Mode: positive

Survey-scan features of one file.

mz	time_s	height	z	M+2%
299.085	842	1.0e1	-	-
730.596	842	8.1e0	-	-
422.372	842	6.7e0	-	-
135.931	842	4.1e0	-	-
703.560	843	2.9e1	-	-
114.960	843	9.1e0	-	-
113.020	843	6.8e0	-	-
141.960	844	1.6e1	-	-
291.892	844	1.5e1	-	-
540.462	844	1.3e1	-	-
408.375	844	1.1e1	-	-
101.074	845	2.9e1	-	-
111.523	846	1.5e1	-	-
716.568	846	1.4e1	-	-
102.010	846	5.1e0	-	-
642.513	847	1.1e1	-	-
108.910	847	8.1e0	-	-
189.931	847	3.0e0	-	-
424.367	848	1.0e1	-	-
171.152	848	1.0e1	-	-
747.600	849	1.0e1	-	-
597.484	849	1.0e1	-	-
468.406	849	8.1e0	-	-
174.984	849	6.1e0	-	-
223.993	850	1.7e1	-	-
179.075	850	8.1e0	-	-
263.911	850	4.1e0	-	-
113.968	851	2.3e1	-	-
438.386	851	2.0e1	-	-
245.890	851	1.5e1	-	-
615.490	851	1.4e1	-	-
153.131	851	8.1e0	-	-
144.970	851	7.1e0	-	-
571.473	852	2.3e1	-	-
716.555	852	1.0e1	-	-
147.935	852	8.2e0	-	-
186.985	853	2.3e1	-	-
142.994	853	1.8e1	-	-
118.965	853	8.1e0	-	-
660.535	853	7.1e0	-	-
100.279	853	5.1e0	-	-
313.915	854	1.4e1	-	-
187.932	854	1.4e1	-	-
659.542	854	1.4e1	-	-
103.964	854	5.1e0	-	-
685.522	854	5.1e0	-	-
223.997	855	1.5e1	-	-
128.039	855	8.1e0	-	-
527.450	856	1.8e1	-	-
482.423	857	2.6e1	-	-
183.966	857	8.1e0	-	-
572.467	857	6.1e0	-	-
117.968	858	3.0e1	-	-
139.990	858	2.2e1	-	-
108.518	858	1.2e1	-	-
760.600	858	1.1e1	-	-
293.887	859	8.1e0	-	-
703.566	860	2.0e1	-	-
394.366	860	1.0e1	-	-
642.522	860	9.1e0	-	-
100.422	860	6.1e0	-	-
427.382	861	2.4e1	-	-
422.396	861	1.2e1	-	-
790.603	861	1.2e1	-	-
147.945	862	1.8e1	-	-
133.977	863	2.1e1	-	-
702.561	864	2.7e1	-	-
117.964	865	2.6e1	-	-
103.965	865	1.1e1	-	-
367.203	866	1.7e1	-	-
527.459	866	1.0e1	-	-
241.894	866	1.0e1	-	-
641.489	866	9.1e0	-	-
128.037	866	8.1e0	-	-
156.991	866	5.1e0	-	-
615.500	867	1.1e1	-	-
465.380	867	8.1e0	-	-
468.402	867	5.1e0	-	-
149.025	868	1.0e1	-	-
597.469	868	9.1e0	-	-
135.934	868	6.1e0	-	-
102.013	868	5.1e0	-	-
570.471	869	3.3e1	-	-
702.550	869	1.7e1	-	-
223.997	869	1.2e1	-	-
335.296	869	6.4e0	-	-
128.033	869	6.1e0	-	-
111.523	870	1.1e1	-	-
141.000	871	2.8e1	-	-
245.888	871	2.3e1	-	-
102.511	871	1.0e1	-	-
297.094	871	1.0e1	-	-
187.934	871	9.5e0	-	-
179.077	872	1.1e1	-	-
124.967	872	8.1e0	-	-
281.059	872	6.1e0	-	-
291.899	873	8.1e0	-	-
153.135	874	9.1e0	-	-
628.514	874	9.1e0	-	-
112.521	874	6.1e0	-	-
